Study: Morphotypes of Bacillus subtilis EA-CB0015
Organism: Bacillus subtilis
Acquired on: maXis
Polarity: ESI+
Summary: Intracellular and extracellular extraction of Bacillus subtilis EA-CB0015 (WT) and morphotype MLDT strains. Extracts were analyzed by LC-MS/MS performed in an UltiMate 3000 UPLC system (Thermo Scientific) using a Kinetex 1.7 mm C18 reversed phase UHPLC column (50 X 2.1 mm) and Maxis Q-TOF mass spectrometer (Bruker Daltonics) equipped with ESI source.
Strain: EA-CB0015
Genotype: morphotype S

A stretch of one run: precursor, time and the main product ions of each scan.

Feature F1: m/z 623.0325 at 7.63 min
mz = [540.005, 623.031, 477.988, 558.017, 475.992, 393.969, 455.986, 413.975, 415.972, 541.005, 331.951, 351.960, 353.951, 290.928, 289.943, 457.981, 478.987, 329.956]
intensity = [100, 93, 42, 38, 28, 28, 21, 19, 15, 13, 12, 10, 8, 8, 8, 7, 7, 6]

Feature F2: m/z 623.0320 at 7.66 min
mz = [540.006, 623.033, 477.988, 558.018, 475.993, 455.985, 393.970, 413.977, 415.973, 331.952, 541.005, 351.960, 289.942, 457.983, 353.955, 333.948, 291.936, 349.966]
intensity = [100, 78, 41, 30, 29, 26, 25, 16, 16, 14, 12, 10, 9, 8, 7, 7, 6, 5]

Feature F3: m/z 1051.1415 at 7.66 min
mz = [1046.663, 1047.676, 1048.667, 1045.666, 685.453, 1022.666, 459.278, 227.176, 1044.674, 1047.548, 356.243, 299.050, 703.412, 441.271, 1023.704, 1046.539]
intensity = [100, 61, 25, 14, 11, 11, 11, 10, 7, 7, 5, 5, 5, 5, 5, 5]

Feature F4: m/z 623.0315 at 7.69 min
mz = [623.031, 540.005, 477.987, 558.016, 393.969, 475.993, 455.987, 415.973, 413.977, 541.008, 331.953, 351.959, 289.943, 287.948, 559.025, 457.982, 395.964, 333.946]
intensity = [100, 98, 43, 30, 24, 19, 18, 17, 15, 12, 11, 9, 7, 6, 6, 5, 5, 4]

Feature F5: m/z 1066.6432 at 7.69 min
mz = [1066.645, 441.263, 1046.671, 1044.661, 1049.631, 331.206, 1062.636, 227.193, 1048.641, 1022.717, 323.104, 137.062, 729.410, 245.111, 746.421, 423.278, 326.254, 396.243]
intensity = [100, 11, 10, 8, 8, 7, 7, 7, 7, 6, 6, 6, 6, 6, 5, 5, 5, 5]

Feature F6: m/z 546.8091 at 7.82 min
mz = [213.147, 133.105, 132.103, 386.101, 183.104, 493.992, 312.127, 427.249, 286.117, 356.107, 485.206, 351.039, 338.268, 512.221, 134.106, 444.181, 417.129, 455.279]
intensity = [100, 85, 55, 43, 35, 31, 30, 29, 29, 29, 27, 27, 26, 26, 25, 25, 25, 25]

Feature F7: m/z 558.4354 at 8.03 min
mz = [256.262, 558.435, 257.266]
intensity = [100, 33, 18]

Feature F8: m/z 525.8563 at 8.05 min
mz = [133.103, 227.174, 201.126, 147.082, 199.177, 134.108, 523.471, 366.258, 328.187, 153.090, 149.094, 342.203, 105.076, 127.078, 256.266, 229.111, 254.250, 423.258]
intensity = [100, 29, 21, 18, 16, 13, 13, 11, 11, 9, 8, 8, 7, 7, 7, 6, 6, 6]

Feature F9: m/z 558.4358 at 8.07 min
mz = [256.263, 558.435, 257.266]
intensity = [100, 31, 17]

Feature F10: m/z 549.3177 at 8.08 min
mz = [549.315, 401.226, 315.160, 487.382, 402.230, 121.106, 221.227, 411.986, 149.096, 356.109, 337.169, 198.152, 223.056, 95.093, 137.106, 181.079, 349.152, 111.085]
intensity = [100, 10, 5, 3, 3, 3, 3, 3, 3, 3, 3, 2, 2, 2, 2, 2, 2, 2]

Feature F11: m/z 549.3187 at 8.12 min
mz = [549.319, 165.164, 350.989, 402.221, 313.233, 316.148, 180.063, 401.220, 351.174, 183.113, 95.093, 181.088]
intensity = [100, 5, 5, 4, 4, 4, 4, 4, 4, 4, 4, 4]

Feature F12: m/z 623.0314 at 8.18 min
mz = [540.007, 623.031, 477.989, 558.014, 393.967, 475.991, 413.973, 415.970, 455.984, 541.009, 331.952, 351.955, 333.945, 289.941, 353.953, 457.984, 478.990, 329.959]
intensity = [100, 89, 35, 25, 23, 22, 17, 16, 16, 12, 12, 9, 6, 6, 5, 5, 5, 4]

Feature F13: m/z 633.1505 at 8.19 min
mz = [633.150, 357.066, 300.061, 223.062, 356.077, 285.007, 225.056, 301.062, 355.063, 287.007, 303.020, 375.075, 361.039, 288.010, 373.096, 431.095, 358.062, 631.407]
intensity = [100, 36, 18, 15, 13, 13, 11, 10, 9, 9, 9, 8, 7, 7, 6, 6, 6, 6]

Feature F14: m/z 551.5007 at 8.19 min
mz = [549.318, 401.232, 551.504, 109.103, 209.082, 315.154, 285.146, 402.228]
intensity = [100, 17, 10, 9, 8, 7, 6, 6]

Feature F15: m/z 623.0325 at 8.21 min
mz = [540.006, 623.033, 477.988, 558.016, 475.993, 393.971, 455.987, 415.972, 413.976, 541.011, 331.955, 351.960, 289.942, 559.016, 457.981, 352.947, 329.956, 287.947]
intensity = [100, 84, 35, 31, 22, 20, 17, 14, 12, 9, 9, 8, 6, 6, 5, 5, 5, 5]

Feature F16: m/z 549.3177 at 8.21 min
mz = [549.313, 401.225, 547.353, 97.071, 432.381, 95.088, 402.205, 97.105, 154.025, 125.080, 119.095, 252.081, 301.193, 448.304, 456.012, 121.032, 136.069, 285.142]
intensity = [100, 18, 5, 4, 4, 4, 4, 3, 3, 3, 3, 3, 3, 3, 3, 3, 3, 3]

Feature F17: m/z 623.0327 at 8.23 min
mz = [540.005, 623.032, 477.989, 558.016, 475.993, 393.971, 415.972, 455.985, 413.975, 541.008, 331.958, 351.962, 289.944, 287.945, 457.980, 395.967, 291.937, 267.941]
intensity = [100, 95, 37, 33, 26, 21, 18, 18, 15, 13, 12, 12, 9, 7, 6, 5, 5, 5]

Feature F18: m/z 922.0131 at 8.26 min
mz = [922.020, 523.462, 181.078, 524.456, 753.474, 537.487, 782.503, 269.277, 739.406, 555.345, 271.168, 865.436, 326.249, 722.467, 300.766, 452.187, 321.140, 471.156]
intensity = [100, 9, 9, 7, 7, 7, 6, 6, 5, 5, 5, 5, 4, 4, 4, 4, 4, 4]

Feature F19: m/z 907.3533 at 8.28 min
mz = [907.353, 887.368, 219.113, 886.371, 808.333, 888.355, 516.194, 212.820, 650.223, 120.090, 740.435, 768.307, 689.234, 523.456, 572.157, 456.101, 767.289, 493.288]
intensity = [100, 2, 1, 1, 1, 1, 1, 1, 1, 1, 1, 1, 1, 1, 1, 1, 1, 1]

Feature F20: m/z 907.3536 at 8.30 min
mz = [907.352, 523.478, 768.304, 739.450, 246.058, 767.485, 124.112, 119.090, 194.121, 515.194, 538.491, 767.443, 153.051, 245.927, 550.512, 275.190, 247.166, 305.175]
intensity = [100, 4, 4, 4, 4, 4, 3, 3, 3, 3, 3, 3, 3, 3, 3, 3, 3, 3]

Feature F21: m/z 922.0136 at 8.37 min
mz = [922.013, 537.482, 723.459, 198.970, 284.803, 493.294, 523.464, 753.461, 510.124, 138.106, 538.482, 423.229, 754.481, 208.211, 722.491, 406.311, 190.898]
intensity = [100, 16, 8, 8, 7, 6, 6, 6, 6, 6, 6, 6, 5, 5, 5, 5, 5]

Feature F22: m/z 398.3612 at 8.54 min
mz = [128.073, 100.079, 100.042, 129.073, 117.967, 285.241]
intensity = [100, 14, 12, 6, 5, 4]

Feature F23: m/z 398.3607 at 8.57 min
mz = [128.074, 100.081, 129.076, 133.978, 100.039, 123.040, 101.069, 101.026, 184.889, 207.216, 128.046, 241.057, 261.146]
intensity = [100, 21, 13, 9, 7, 6, 6, 6, 5, 5, 5, 4, 4]

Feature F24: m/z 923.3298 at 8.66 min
mz = [923.329, 531.171, 532.179, 533.167, 119.092, 531.085, 753.463, 637.348]
intensity = [100, 80, 24, 7, 4, 3, 3, 3]

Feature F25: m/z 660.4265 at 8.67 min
mz = [133.103, 149.098, 147.081, 319.190, 134.101, 523.469, 153.093, 137.097, 109.105, 155.104, 467.279, 171.103, 191.107, 247.133, 148.083, 152.078, 305.248, 150.108]
intensity = [100, 34, 26, 19, 12, 11, 10, 9, 8, 7, 6, 5, 5, 5, 5, 5, 5, 4]

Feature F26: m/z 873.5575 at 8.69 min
mz = [873.556, 631.332, 645.352, 632.333, 299.249, 285.244, 646.343, 739.440, 701.510, 300.264, 811.008, 286.246, 527.136, 353.160, 365.162, 470.111, 711.422, 396.163]
intensity = [100, 10, 8, 6, 5, 4, 3, 2, 2, 2, 2, 2, 2, 2, 2, 2, 2, 2]

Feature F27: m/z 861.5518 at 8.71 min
mz = [415.174, 471.235, 527.301, 528.302, 472.241, 563.224, 416.178, 163.112, 675.347, 149.061, 731.412, 619.296, 581.237, 219.174, 471.185, 473.239, 267.123, 564.229]
intensity = [100, 79, 62, 29, 26, 18, 17, 13, 11, 10, 10, 10, 9, 9, 8, 7, 7, 7]

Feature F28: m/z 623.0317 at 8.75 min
mz = [540.005, 623.031, 477.989, 393.969, 558.016, 475.991, 455.987, 415.973, 413.976, 331.953, 541.006, 351.958, 289.942, 457.981, 373.966, 333.949, 329.957, 269.939]
intensity = [100, 89, 38, 31, 30, 23, 20, 16, 14, 12, 11, 10, 9, 8, 6, 5, 5, 5]

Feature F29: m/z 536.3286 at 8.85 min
mz = [309.104, 365.166, 253.042, 366.169, 310.106, 254.045, 421.227, 327.113, 271.052, 282.278, 147.118]
intensity = [100, 90, 84, 19, 18, 16, 10, 9, 7, 6, 5]

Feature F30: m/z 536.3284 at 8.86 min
mz = [253.042, 309.104, 365.165, 310.106, 366.169, 254.044, 271.053, 282.278, 421.228, 147.118, 327.113]
intensity = [100, 91, 62, 17, 15, 12, 10, 8, 7, 6, 6]

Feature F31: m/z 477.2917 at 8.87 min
mz = [253.041, 309.107, 147.120, 310.100, 365.168, 177.014, 271.053, 254.049, 366.179]
intensity = [100, 28, 11, 10, 9, 7, 6, 6, 5]

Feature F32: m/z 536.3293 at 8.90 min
mz = [253.042, 365.167, 309.103, 282.277, 254.044, 366.168, 299.303, 310.108, 421.234, 281.292, 283.282, 383.178, 271.055, 153.058, 309.048, 336.795, 367.173, 189.086]
intensity = [100, 81, 64, 38, 23, 21, 14, 13, 12, 8, 8, 7, 6, 6, 5, 5, 5, 5]

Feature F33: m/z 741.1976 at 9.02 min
mz = [299.060, 167.056, 359.029, 195.003, 225.043, 239.093, 415.038, 285.009, 300.062, 360.027, 198.976, 551.495, 281.049, 149.044, 344.977, 301.056, 240.095, 342.996]
intensity = [100, 56, 49, 43, 37, 36, 27, 21, 21, 18, 16, 15, 15, 14, 14, 10, 10, 9]

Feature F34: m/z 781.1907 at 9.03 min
mz = [781.190, 357.067, 299.057, 356.069, 301.058, 355.066, 371.094, 361.033, 359.026, 431.079, 430.093, 223.058, 225.043, 287.009, 300.058, 358.064, 360.031, 537.496]
intensity = [100, 29, 24, 22, 17, 16, 12, 12, 11, 10, 10, 10, 10, 9, 9, 8, 8, 8]

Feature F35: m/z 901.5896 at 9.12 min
mz = [901.587, 645.347, 646.351, 659.369, 195.003, 313.277, 299.257, 660.370, 314.272, 538.486, 300.266, 127.043, 647.357, 537.482, 539.484, 405.137, 365.103, 347.094]
intensity = [100, 11, 5, 4, 3, 3, 2, 2, 2, 2, 1, 1, 1, 1, 1, 1, 1, 1]

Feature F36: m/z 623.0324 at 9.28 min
mz = [540.006, 623.033, 477.989, 558.016, 475.992, 393.970, 455.984, 413.973, 415.970, 331.953, 351.955, 541.008, 289.940, 291.938, 287.947, 395.965, 353.957, 311.950]
intensity = [100, 76, 36, 31, 26, 25, 20, 16, 14, 13, 10, 9, 8, 7, 6, 6, 6, 6]

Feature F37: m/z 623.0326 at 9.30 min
mz = [623.032, 540.006, 477.988, 558.017, 475.992, 393.969, 415.970, 455.986, 331.952, 413.976, 541.005, 351.958, 289.945, 457.980, 291.936, 287.948, 478.992, 311.947]
intensity = [100, 95, 47, 35, 26, 21, 20, 20, 14, 12, 12, 11, 10, 7, 6, 6, 6, 5]

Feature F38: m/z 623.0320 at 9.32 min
mz = [540.005, 623.035, 477.988, 558.016, 475.993, 393.971, 455.986, 415.972, 413.975, 331.953, 351.959, 541.004, 125.994, 269.936, 289.942, 457.984, 395.967, 291.937]
intensity = [100, 74, 37, 27, 22, 21, 18, 16, 15, 11, 10, 7, 7, 7, 6, 5, 5, 5]

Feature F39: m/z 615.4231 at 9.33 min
mz = [615.425, 393.294, 245.111, 177.050, 394.294, 409.290, 246.115, 108.100, 393.242, 221.037, 410.313, 123.045, 219.148, 160.049, 111.083, 285.127, 125.022, 181.074]
intensity = [100, 41, 35, 18, 14, 11, 10, 6, 5, 4, 4, 4, 4, 4, 4, 4, 4, 4]

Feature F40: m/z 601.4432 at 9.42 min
mz = [601.442, 599.422, 121.106, 127.004, 125.090, 146.109, 212.108, 217.163, 263.162, 101.076, 581.385, 499.392, 501.310, 599.500, 188.148, 567.649, 575.405, 349.163]
intensity = [100, 52, 10, 7, 7, 7, 7, 7, 7, 6, 6, 6, 6, 6, 6, 5, 5, 5]

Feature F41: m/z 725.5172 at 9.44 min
mz = [725.522, 551.497, 552.511, 469.280, 647.418, 607.387, 551.322, 537.500, 239.237, 470.279, 496.264, 313.268, 123.119, 685.436, 483.299, 497.252, 355.283, 538.508]
intensity = [100, 44, 21, 17, 14, 12, 11, 11, 10, 9, 9, 9, 8, 8, 8, 7, 6, 6]

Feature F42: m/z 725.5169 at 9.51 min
mz = [725.517, 551.509, 469.279, 552.506, 483.299, 313.271, 551.332, 95.091, 685.439, 497.305, 495.261, 239.232, 686.450, 285.240, 137.060, 498.319, 123.122, 240.236]
intensity = [100, 31, 26, 15, 15, 11, 11, 10, 10, 10, 9, 9, 8, 8, 8, 7, 6, 6]

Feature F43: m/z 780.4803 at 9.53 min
mz = [780.480, 456.263, 400.200, 198.975, 344.137, 565.518, 457.275, 462.184, 513.335, 434.192, 518.242, 607.577, 402.220, 123.047, 490.247, 512.323, 313.272, 551.496]
intensity = [100, 10, 9, 5, 5, 5, 5, 5, 4, 4, 4, 4, 4, 4, 4, 4, 4, 4]

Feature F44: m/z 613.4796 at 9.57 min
mz = [613.480, 569.481, 471.345, 541.458, 542.458, 197.079, 472.351, 361.195, 179.081, 123.085, 570.484, 419.188, 312.320, 134.082, 265.075, 484.416, 443.221, 153.055]
intensity = [100, 3, 3, 3, 2, 2, 1, 1, 1, 1, 1, 1, 1, 1, 1, 1, 1, 1]

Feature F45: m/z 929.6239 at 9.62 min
mz = [929.622, 195.002, 565.521, 645.315, 646.340, 687.397, 300.280, 177.089, 328.280, 688.406, 190.911, 137.062, 615.567, 341.304, 347.087, 647.316, 299.258, 207.215]
intensity = [100, 8, 5, 5, 4, 4, 4, 4, 4, 3, 3, 3, 3, 3, 2, 2, 2, 2]

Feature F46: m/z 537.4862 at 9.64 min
mz = [282.276, 299.297, 363.788, 309.107, 283.284, 365.166, 311.289, 379.803, 310.109, 123.116, 318.803, 281.291, 107.081, 253.052, 237.108, 426.788, 199.910, 280.871]
intensity = [100, 15, 10, 10, 9, 8, 8, 8, 7, 7, 7, 7, 7, 6, 6, 6, 5, 5]

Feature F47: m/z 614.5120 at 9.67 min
mz = [614.504, 219.173, 111.051, 336.127, 259.168, 612.500, 560.424, 350.016, 362.223, 556.429, 221.119, 335.089, 149.127, 192.064, 282.105, 305.317, 222.116, 237.022]
intensity = [100, 26, 7, 6, 6, 6, 6, 5, 5, 5, 5, 4, 4, 4, 4, 4, 4, 4]

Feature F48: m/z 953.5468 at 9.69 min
mz = [563.226, 619.287, 675.361, 731.416, 564.229, 415.172, 676.356, 149.062, 163.113, 620.293, 471.238, 205.126, 565.226, 416.180, 733.426, 711.271, 732.438, 150.063]
intensity = [100, 56, 42, 41, 39, 21, 21, 17, 16, 14, 12, 10, 9, 8, 7, 7, 7, 6]

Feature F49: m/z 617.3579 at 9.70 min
mz = [219.175, 615.577, 259.169, 336.122, 614.498, 615.508, 337.129, 205.125, 260.171, 163.073, 368.100, 350.945, 280.065, 125.992, 615.437, 137.067, 206.163, 353.117]
intensity = [100, 68, 35, 26, 25, 24, 20, 16, 15, 14, 14, 13, 13, 13, 12, 12, 12, 12]

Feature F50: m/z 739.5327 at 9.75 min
mz = [739.530, 483.290, 198.976, 551.503, 523.468, 484.299, 299.257, 497.299, 524.489, 498.308, 239.239, 145.045, 216.981, 125.134, 273.142, 565.486, 197.084, 198.047]
intensity = [100, 21, 20, 10, 9, 7, 7, 6, 6, 5, 4, 4, 3, 3, 3, 3, 3, 3]

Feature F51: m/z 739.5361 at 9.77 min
mz = [739.540, 565.513, 497.312, 173.081, 198.983, 569.382, 585.451, 469.280, 523.476, 552.506, 483.304, 551.502, 211.201, 570.383, 216.983, 113.138, 181.082, 177.080]
intensity = [100, 21, 19, 18, 17, 16, 16, 14, 13, 13, 12, 11, 11, 10, 9, 8, 8, 7]

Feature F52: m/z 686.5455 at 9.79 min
mz = [124.090, 125.088, 195.002, 585.459, 123.090, 683.546]
intensity = [100, 10, 7, 5, 4, 4]

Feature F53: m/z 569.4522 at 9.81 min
mz = [567.435, 284.296, 283.280, 282.283, 311.319, 310.305, 312.329, 411.033, 284.249, 175.032, 205.153, 235.170, 567.290, 435.277, 283.084, 109.107, 309.137, 567.377]
intensity = [100, 18, 15, 14, 13, 13, 11, 9, 9, 8, 8, 7, 7, 7, 7, 7, 7, 7]

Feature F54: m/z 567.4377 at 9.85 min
mz = [567.439, 282.278, 310.309, 283.279, 311.307, 281.291, 309.327, 195.100, 95.090, 193.114, 109.105, 511.372, 197.071, 315.151, 327.325, 565.529, 230.158, 267.073]
intensity = [100, 29, 18, 8, 6, 6, 4, 4, 4, 4, 3, 3, 3, 3, 3, 3, 3, 2]

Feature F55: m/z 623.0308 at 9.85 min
mz = [623.031, 540.004, 477.991, 558.014, 393.966, 413.976, 455.987, 475.992, 415.973, 275.160, 331.948, 247.165, 287.946, 567.437, 229.160, 371.969, 391.982, 395.968]
intensity = [100, 80, 48, 34, 27, 17, 17, 16, 15, 13, 12, 11, 11, 10, 9, 9, 9, 8]

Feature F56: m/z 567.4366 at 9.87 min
mz = [567.438, 310.311, 282.278, 467.343, 283.278, 309.329, 299.310, 468.350, 312.318, 195.099, 311.312, 149.094, 327.338, 351.176, 197.077, 282.240, 519.468, 237.078]
intensity = [100, 34, 33, 23, 11, 10, 9, 8, 7, 6, 6, 6, 6, 5, 5, 4, 4, 4]

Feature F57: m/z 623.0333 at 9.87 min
mz = [540.005, 623.029, 477.984, 558.011, 475.993, 413.974, 393.968, 541.003, 351.958, 455.989, 415.976, 353.959, 275.162, 289.942, 331.950, 269.933, 287.948, 247.168]
intensity = [100, 99, 47, 34, 22, 21, 21, 12, 12, 11, 11, 11, 10, 9, 9, 9, 8, 7]

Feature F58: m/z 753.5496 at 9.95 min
mz = [583.437, 753.550, 584.438, 585.439, 198.975, 483.292, 537.487, 327.282, 313.276, 190.904, 183.067, 299.258, 584.372, 579.545, 291.229, 181.123, 587.454, 511.323]
intensity = [100, 81, 63, 24, 24, 22, 15, 11, 11, 9, 9, 9, 8, 8, 7, 7, 7, 7]

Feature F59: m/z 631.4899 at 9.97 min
mz = [631.491, 629.476, 249.144, 503.366, 504.374, 527.368, 250.151, 383.101, 417.267, 207.096, 193.080, 225.106, 279.187, 515.415, 269.102, 97.071, 617.365, 251.153]
intensity = [100, 58, 30, 15, 12, 10, 7, 7, 5, 4, 4, 4, 4, 4, 4, 4, 4, 3]

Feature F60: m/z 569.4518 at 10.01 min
mz = [569.453, 567.438, 486.363, 471.338, 123.044, 310.308, 467.338, 282.277, 311.312, 175.073, 299.302, 198.231, 487.351, 285.176, 116.993, 283.281, 243.217, 411.293]
intensity = [100, 53, 30, 25, 17, 15, 14, 11, 9, 7, 7, 6, 6, 5, 5, 5, 5, 5]

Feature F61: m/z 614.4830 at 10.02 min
mz = [614.485, 209.073, 117.068, 239.074, 189.125, 279.126, 261.149, 497.267, 211.123, 311.157, 549.460, 123.044, 249.137, 537.369, 611.543, 323.131, 514.430, 246.126]
intensity = [100, 17, 13, 12, 11, 11, 11, 11, 11, 11, 10, 10, 9, 9, 9, 9, 9, 9]

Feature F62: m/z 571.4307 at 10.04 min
mz = [486.364, 471.341, 487.370, 569.445, 472.339, 223.099, 488.381, 312.326, 332.219, 201.125, 231.095, 237.105, 249.172, 329.345, 221.081, 177.988, 357.190, 258.031]
intensity = [100, 46, 34, 31, 18, 10, 9, 8, 7, 7, 7, 6, 6, 6, 5, 5, 5, 5]

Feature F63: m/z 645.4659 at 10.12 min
mz = [543.402, 645.472, 643.451, 544.406, 251.131, 223.091, 514.365, 545.410, 437.327, 643.386, 499.318, 166.100, 120.967, 587.401, 135.083, 543.353, 493.267, 214.056]
intensity = [100, 97, 55, 35, 17, 12, 12, 12, 12, 10, 10, 8, 8, 8, 7, 7, 7, 7]

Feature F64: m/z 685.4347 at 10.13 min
mz = [685.428, 683.382, 371.161, 509.444, 369.112, 273.049, 625.499, 140.977, 198.955, 309.220, 190.997, 629.416, 162.020, 251.009, 331.023, 384.139, 449.251, 205.076]
intensity = [100, 13, 10, 8, 7, 7, 7, 7, 7, 7, 6, 6, 6, 6, 6, 6, 6, 6]

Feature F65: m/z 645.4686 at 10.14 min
mz = [543.400, 645.469, 544.404, 514.364, 643.447, 223.093, 499.337, 251.127, 545.404]
intensity = [100, 50, 30, 18, 13, 9, 7, 7, 5]

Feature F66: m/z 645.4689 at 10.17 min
mz = [543.401, 645.468, 544.403, 514.358, 251.125, 223.093, 224.101, 499.342, 643.446, 515.361, 642.503, 177.089, 101.076, 197.076, 381.177, 101.025, 207.138, 545.403]
intensity = [100, 46, 35, 17, 16, 11, 9, 9, 8, 8, 7, 7, 6, 6, 6, 6, 6, 6]

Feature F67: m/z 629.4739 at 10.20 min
mz = [629.473, 285.008, 225.040, 573.403, 233.120, 563.459, 175.038, 379.220, 563.498, 572.406, 205.057, 358.099, 627.529, 101.067, 205.156, 315.091, 179.106, 587.242]
intensity = [100, 22, 18, 17, 15, 14, 13, 13, 12, 12, 11, 11, 11, 10, 10, 10, 9, 9]

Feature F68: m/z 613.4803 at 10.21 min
mz = [613.481, 557.419, 361.195, 558.418, 362.204, 543.444, 585.451, 558.366, 569.028, 146.912, 167.056, 209.082, 544.440, 127.081, 309.186, 611.361, 282.282, 313.127]
intensity = [100, 10, 6, 5, 2, 2, 1, 1, 1, 1, 1, 1, 1, 1, 1, 1, 1, 1]

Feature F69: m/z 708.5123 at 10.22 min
mz = [551.328, 495.265, 607.391, 663.456, 552.334, 608.394, 496.270, 664.459, 439.205, 553.336, 609.400, 497.272, 665.465, 440.205]
intensity = [100, 95, 80, 45, 37, 32, 29, 22, 17, 9, 7, 6, 4, 4]

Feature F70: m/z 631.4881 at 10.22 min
mz = [631.487, 629.477, 210.083, 226.087, 564.472, 167.059, 467.213, 247.238, 125.083, 209.085, 197.085, 504.377, 151.149, 304.116, 357.151, 560.386, 628.460, 183.071]
intensity = [100, 18, 5, 5, 5, 5, 5, 5, 4, 4, 4, 4, 4, 4, 4, 4, 4, 4]

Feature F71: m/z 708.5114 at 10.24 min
mz = [551.327, 495.264, 607.390, 663.455, 552.331, 608.393, 496.268, 664.456, 439.202, 553.334, 497.271, 609.398, 440.204, 665.457]
intensity = [100, 96, 80, 44, 36, 35, 29, 21, 19, 7, 6, 6, 5, 5]

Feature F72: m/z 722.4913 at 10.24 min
mz = [685.435, 495.265, 551.327, 607.390, 663.452, 552.330, 496.268, 608.395, 439.201, 664.457, 686.439]
intensity = [100, 52, 52, 39, 18, 17, 16, 15, 11, 8, 5]

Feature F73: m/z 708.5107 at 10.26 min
mz = [551.327, 495.263, 607.390, 663.454, 552.331, 608.393, 496.267, 664.456, 439.201, 609.395, 553.334, 665.460]
intensity = [100, 89, 83, 46, 35, 31, 27, 20, 16, 7, 6, 5]

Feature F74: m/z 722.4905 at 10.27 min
mz = [685.434, 495.264, 551.327, 607.389, 663.454, 552.330, 496.266, 608.394, 439.201, 664.456, 686.437]
intensity = [100, 56, 53, 38, 19, 18, 16, 15, 11, 9, 5]
